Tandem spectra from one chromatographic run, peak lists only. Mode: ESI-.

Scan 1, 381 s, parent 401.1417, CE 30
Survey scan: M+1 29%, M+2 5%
84.9385 = 0.08
99.9256 = 1.00
100.9334 = 0.60
116.9283 = 0.55
126.9490 = 0.08
127.9569 = 0.07
128.9648 = 0.06
212.9856 = 0.04
235.0061 = 0.06
253.0167 = 0.08
365.1208 = 0.13
383.1309 = 0.09
401.1408 = 0.29

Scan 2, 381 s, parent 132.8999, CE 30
100.9334 = 0.23
115.9204 = 1.00
132.9001 = 0.36

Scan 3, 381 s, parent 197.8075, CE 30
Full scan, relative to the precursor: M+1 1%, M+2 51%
160.8417 = 0.24
162.8387 = 0.60
197.8075 = 1.00

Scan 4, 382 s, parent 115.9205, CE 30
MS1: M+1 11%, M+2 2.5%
99.9255 = 0.03
115.9204 = 1.00

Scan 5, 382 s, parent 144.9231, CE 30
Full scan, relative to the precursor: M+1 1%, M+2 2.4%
100.9334 = 1.00

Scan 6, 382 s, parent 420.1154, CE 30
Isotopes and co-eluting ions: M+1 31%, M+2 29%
103.9121 = 0.07
118.8995 = 1.00
283.2634 = 0.24
284.2670 = 0.10
384.1379 = 0.08
420.1149 = 0.08

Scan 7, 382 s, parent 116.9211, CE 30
99.9256 = 1.00

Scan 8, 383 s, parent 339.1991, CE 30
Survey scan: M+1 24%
148.1743 = 0.01
163.1125 = 0.01
315.3162 = 0.01
339.1984 = 1.00

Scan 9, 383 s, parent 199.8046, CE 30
99.9256 = 0.03
162.8387 = 0.43
164.8358 = 0.39
199.8045 = 1.00

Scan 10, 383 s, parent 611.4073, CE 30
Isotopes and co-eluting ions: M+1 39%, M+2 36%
100.9335 = 0.67
116.9277 = 0.26
144.9229 = 0.77
297.2431 = 0.70
308.2970 = 0.30
313.2379 = 0.94
352.7774 = 0.22
454.2943 = 0.19
471.4661 = 0.20
476.2747 = 0.49
550.2329 = 0.23
564.5364 = 1.00
565.5375 = 0.50

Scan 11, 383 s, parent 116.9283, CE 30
99.9257 = 0.02
116.9284 = 1.00

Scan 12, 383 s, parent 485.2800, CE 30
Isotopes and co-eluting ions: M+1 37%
53.9212 = 0.04
100.9333 = 0.03
116.9283 = 0.03
470.2664 = 0.01
485.2811 = 1.00

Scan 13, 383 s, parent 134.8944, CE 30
134.8660 = 0.02
134.8943 = 1.00
134.9217 = 0.01

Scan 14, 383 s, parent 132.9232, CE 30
100.9334 = 0.22
115.9204 = 1.00
132.9230 = 0.41

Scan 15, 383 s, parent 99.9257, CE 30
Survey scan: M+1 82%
41.9332 = 0.01
83.9309 = 0.03
99.9256 = 1.00

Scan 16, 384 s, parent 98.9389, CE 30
97.9311 = 0.01
98.9068 = 0.01
98.9389 = 1.00
98.9657 = 0.01

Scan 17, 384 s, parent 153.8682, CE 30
41.3818 = 0.01
45.0517 = 0.01
53.1451 = 0.01
59.1518 = 0.01
153.8683 = 1.00

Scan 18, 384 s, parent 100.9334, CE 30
99.9257 = 0.01
100.9333 = 1.00

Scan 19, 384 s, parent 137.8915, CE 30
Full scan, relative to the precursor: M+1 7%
93.0345 = 0.01
137.8914 = 1.00

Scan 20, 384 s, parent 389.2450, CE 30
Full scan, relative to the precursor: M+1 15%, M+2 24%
93.0562 = 0.45
130.0873 = 1.00
183.8318 = 0.40
183.9153 = 0.41
226.7431 = 0.39
330.9715 = 0.42

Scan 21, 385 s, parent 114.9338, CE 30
97.9310 = 0.02
99.9256 = 0.09
114.9338 = 1.00

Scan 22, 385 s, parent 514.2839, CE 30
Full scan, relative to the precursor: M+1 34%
125.8728 = 0.08
141.8671 = 0.01
155.8832 = 0.03
405.1041 = 0.35
406.1081 = 0.04
478.1320 = 0.03
514.2839 = 1.00

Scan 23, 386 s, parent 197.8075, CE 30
160.8418 = 0.24
162.8387 = 0.65
197.8075 = 1.00

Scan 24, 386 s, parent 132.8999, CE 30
100.9334 = 0.23
115.9204 = 1.00
132.9002 = 0.23

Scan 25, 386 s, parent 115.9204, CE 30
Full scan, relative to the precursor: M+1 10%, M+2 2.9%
99.9256 = 0.03
115.9203 = 1.00

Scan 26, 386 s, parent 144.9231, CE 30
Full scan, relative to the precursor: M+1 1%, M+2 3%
100.9333 = 1.00

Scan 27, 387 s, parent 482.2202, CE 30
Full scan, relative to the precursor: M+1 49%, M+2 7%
100.9334 = 0.28
116.9283 = 1.00
155.9756 = 0.04
156.9595 = 0.06
283.2636 = 0.06
284.2674 = 0.14
285.2695 = 0.04
420.2198 = 0.30
482.2216 = 0.09

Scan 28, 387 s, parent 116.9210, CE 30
99.9257 = 1.00

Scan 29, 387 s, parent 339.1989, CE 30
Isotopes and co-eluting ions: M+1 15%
271.2260 = 0.02
339.1978 = 1.00

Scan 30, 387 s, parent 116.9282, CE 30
99.9256 = 0.02
116.9283 = 1.00

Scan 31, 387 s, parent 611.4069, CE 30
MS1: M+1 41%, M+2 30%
116.9282 = 0.23
152.9969 = 0.12
200.8589 = 0.17
219.7700 = 0.11
295.2276 = 0.20
296.2302 = 0.21
308.2940 = 0.14
313.2383 = 0.73
314.2417 = 1.00
315.2445 = 0.25
406.9237 = 0.14
476.2772 = 0.19
540.1640 = 0.23
564.5300 = 0.40
565.5402 = 0.27

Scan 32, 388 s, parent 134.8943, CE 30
134.8674 = 0.03
134.8943 = 1.00
134.9217 = 0.01

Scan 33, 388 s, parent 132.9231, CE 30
100.9333 = 0.22
115.9204 = 1.00
132.9230 = 0.41

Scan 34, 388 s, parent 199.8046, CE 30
99.9257 = 0.06
162.8387 = 0.49
164.8357 = 0.40
199.8045 = 1.00

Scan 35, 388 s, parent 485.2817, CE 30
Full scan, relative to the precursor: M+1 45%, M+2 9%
53.9175 = 0.01
53.9211 = 0.04
100.9334 = 0.02
116.9282 = 0.03
293.6824 = 0.01
485.2812 = 1.00

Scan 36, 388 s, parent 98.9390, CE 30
97.9310 = 0.01
98.9067 = 0.01
98.9389 = 1.00

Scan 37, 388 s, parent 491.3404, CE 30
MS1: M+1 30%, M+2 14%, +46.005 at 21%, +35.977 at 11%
433.2617 = 1.00
434.2635 = 0.06

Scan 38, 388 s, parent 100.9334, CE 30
99.9256 = 0.01
100.9333 = 1.00

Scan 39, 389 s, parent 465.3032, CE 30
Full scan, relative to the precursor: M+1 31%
96.9599 = 0.07
465.3025 = 1.00

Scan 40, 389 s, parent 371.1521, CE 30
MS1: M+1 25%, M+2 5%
100.9333 = 1.00

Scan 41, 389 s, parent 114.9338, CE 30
97.9312 = 0.01
99.9256 = 0.09
114.9338 = 1.00

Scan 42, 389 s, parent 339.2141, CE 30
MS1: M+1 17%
74.0246 = 0.08
271.2271 = 1.00

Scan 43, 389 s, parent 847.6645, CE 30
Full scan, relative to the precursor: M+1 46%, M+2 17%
271.2271 = 1.00

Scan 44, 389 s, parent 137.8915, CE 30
79.9654 = 0.01
137.8914 = 1.00

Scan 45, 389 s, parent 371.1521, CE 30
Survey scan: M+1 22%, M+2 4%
100.9334 = 1.00
101.9335 = 0.61

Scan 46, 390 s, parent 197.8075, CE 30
160.8418 = 0.23
162.8387 = 0.62
197.8075 = 1.00

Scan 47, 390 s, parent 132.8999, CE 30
100.9334 = 0.24
115.9204 = 1.00
132.9000 = 0.46

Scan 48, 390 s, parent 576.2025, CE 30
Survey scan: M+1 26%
78.9590 = 0.50
100.9334 = 0.68
116.9282 = 0.28
171.0063 = 0.25
172.9543 = 0.25
205.9313 = 0.23
236.9255 = 0.49
279.2320 = 0.43
295.2275 = 0.31
402.2401 = 0.63
466.1439 = 0.31
467.1490 = 0.34
468.1600 = 0.65
485.1630 = 1.00
528.1792 = 0.26
540.1829 = 0.59
558.1906 = 0.33
576.2014 = 0.88

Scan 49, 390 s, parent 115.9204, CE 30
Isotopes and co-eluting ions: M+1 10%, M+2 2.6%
99.9256 = 0.03
115.9204 = 1.00

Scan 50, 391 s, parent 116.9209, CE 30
99.9256 = 1.00

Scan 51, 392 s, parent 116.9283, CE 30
99.9257 = 0.02
116.9284 = 1.00

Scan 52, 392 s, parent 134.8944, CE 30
134.8661 = 0.02
134.8943 = 1.00
134.9217 = 0.01

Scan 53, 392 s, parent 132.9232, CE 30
100.9334 = 0.23
115.9204 = 1.00
132.9230 = 0.42

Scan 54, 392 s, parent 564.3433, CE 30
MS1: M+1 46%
100.9335 = 0.01
105.1092 = 0.01
116.9287 = 0.05
125.8726 = 0.01
127.8706 = 0.02
162.8391 = 0.06
164.8362 = 0.02
180.8900 = 0.11
243.0392 = 0.01
308.2954 = 0.01
367.3560 = 0.04
564.3427 = 1.00

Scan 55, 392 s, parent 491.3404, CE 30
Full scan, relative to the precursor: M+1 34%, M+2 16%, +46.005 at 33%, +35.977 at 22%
433.2614 = 1.00
434.2637 = 0.05

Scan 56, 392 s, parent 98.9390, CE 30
97.9310 = 0.01
98.9068 = 0.01
98.9389 = 1.00

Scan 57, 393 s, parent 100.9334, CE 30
99.9256 = 0.01
100.9333 = 1.00

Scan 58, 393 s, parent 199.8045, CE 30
99.9255 = 0.10
162.8387 = 0.49
164.8357 = 0.45
199.8045 = 1.00

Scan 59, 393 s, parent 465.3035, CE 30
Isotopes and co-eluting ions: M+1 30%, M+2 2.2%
96.9599 = 0.07
465.3027 = 1.00

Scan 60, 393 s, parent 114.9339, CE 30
97.9311 = 0.02
99.9256 = 0.10
114.9338 = 1.00

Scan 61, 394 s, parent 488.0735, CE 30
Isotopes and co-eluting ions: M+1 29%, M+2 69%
160.8417 = 1.00
453.1053 = 0.07
488.0734 = 0.57

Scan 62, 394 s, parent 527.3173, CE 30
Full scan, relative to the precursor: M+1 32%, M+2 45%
100.9335 = 0.10
116.9285 = 0.06
134.8943 = 0.05
144.9238 = 0.04
184.8631 = 0.05
199.8505 = 0.25
200.8535 = 0.04
433.2618 = 1.00
527.3198 = 0.20

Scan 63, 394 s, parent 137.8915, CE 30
136.8916 = 0.05
137.8914 = 1.00

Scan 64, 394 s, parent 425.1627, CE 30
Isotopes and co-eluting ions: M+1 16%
82.9441 = 0.07
97.9313 = 0.70
98.9389 = 1.00
100.9334 = 0.05
114.9337 = 0.33
124.9544 = 0.06
156.9450 = 0.06
163.9915 = 0.04
164.0712 = 0.15
218.9958 = 0.06
237.0063 = 0.06
365.3431 = 0.06
383.3537 = 0.11
389.1407 = 0.06
407.1466 = 0.05
425.1645 = 0.10

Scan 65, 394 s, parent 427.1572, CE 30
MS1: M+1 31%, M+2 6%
79.9569 = 0.11
86.9370 = 0.12
99.9254 = 0.72
100.9258 = 0.49
100.9336 = 1.00
101.9240 = 0.45
101.9336 = 0.75
102.9314 = 0.81
116.0716 = 0.11
116.9284 = 0.23
117.9288 = 0.20
118.9268 = 0.17
127.9491 = 0.08
160.9402 = 0.07
221.9915 = 0.08
393.1354 = 0.12
411.1476 = 0.09
413.0735 = 0.17

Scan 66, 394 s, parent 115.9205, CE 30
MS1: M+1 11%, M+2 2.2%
99.9257 = 0.03
115.9204 = 1.00

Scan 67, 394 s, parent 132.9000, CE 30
100.9334 = 0.23
115.9204 = 1.00
132.9001 = 0.38

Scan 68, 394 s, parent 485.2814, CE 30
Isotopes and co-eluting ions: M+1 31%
53.9212 = 0.04
100.9336 = 0.03
116.9286 = 0.02
158.8466 = 0.01
164.0715 = 0.01
449.2226 = 0.01
470.2627 = 0.01
485.2816 = 1.00

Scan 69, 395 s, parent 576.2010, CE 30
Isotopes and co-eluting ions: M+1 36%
78.9588 = 0.37
100.9335 = 0.44
116.9283 = 0.25
172.9544 = 0.31
205.9317 = 0.18
206.9161 = 0.16
236.9247 = 0.47
279.2321 = 0.64
295.2269 = 0.45
402.2406 = 0.51
466.1430 = 0.23
467.1519 = 0.35
468.1596 = 0.70
485.1625 = 0.99
528.1828 = 0.21
540.1801 = 0.38
558.1926 = 0.27
576.1999 = 1.00

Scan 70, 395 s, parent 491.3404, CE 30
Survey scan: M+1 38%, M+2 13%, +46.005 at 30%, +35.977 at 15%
434.2642 = 0.21
435.2616 = 1.00

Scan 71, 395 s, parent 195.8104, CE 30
128.0099 = 0.11
160.8417 = 0.84
195.8106 = 1.00

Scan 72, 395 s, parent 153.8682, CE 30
55.9295 = 0.01
153.8683 = 1.00

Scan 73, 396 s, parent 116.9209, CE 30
99.9255 = 1.00

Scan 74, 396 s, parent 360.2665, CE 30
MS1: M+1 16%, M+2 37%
51.3407 = 0.77
58.0221 = 0.71
67.2285 = 0.98
74.6155 = 0.81
78.9595 = 0.76
87.9544 = 0.70
100.4521 = 0.68
125.3072 = 0.69
126.7319 = 0.66
227.3094 = 1.00

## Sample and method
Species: Mus musculus
MS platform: Thermo Orbitrap Exploris 120
Study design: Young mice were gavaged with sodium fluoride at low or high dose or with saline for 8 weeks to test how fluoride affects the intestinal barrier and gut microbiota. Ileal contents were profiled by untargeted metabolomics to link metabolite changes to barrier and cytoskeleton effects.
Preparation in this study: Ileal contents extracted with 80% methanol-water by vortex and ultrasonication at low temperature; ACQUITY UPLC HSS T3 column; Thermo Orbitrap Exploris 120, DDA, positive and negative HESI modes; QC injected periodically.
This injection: material: ileal contents; strain: C57BL/6J; treatment: sodium fluoride (gavage); extract: 80% methanol-water; dose: 24 mg/kg; time: 8 weeks
Study: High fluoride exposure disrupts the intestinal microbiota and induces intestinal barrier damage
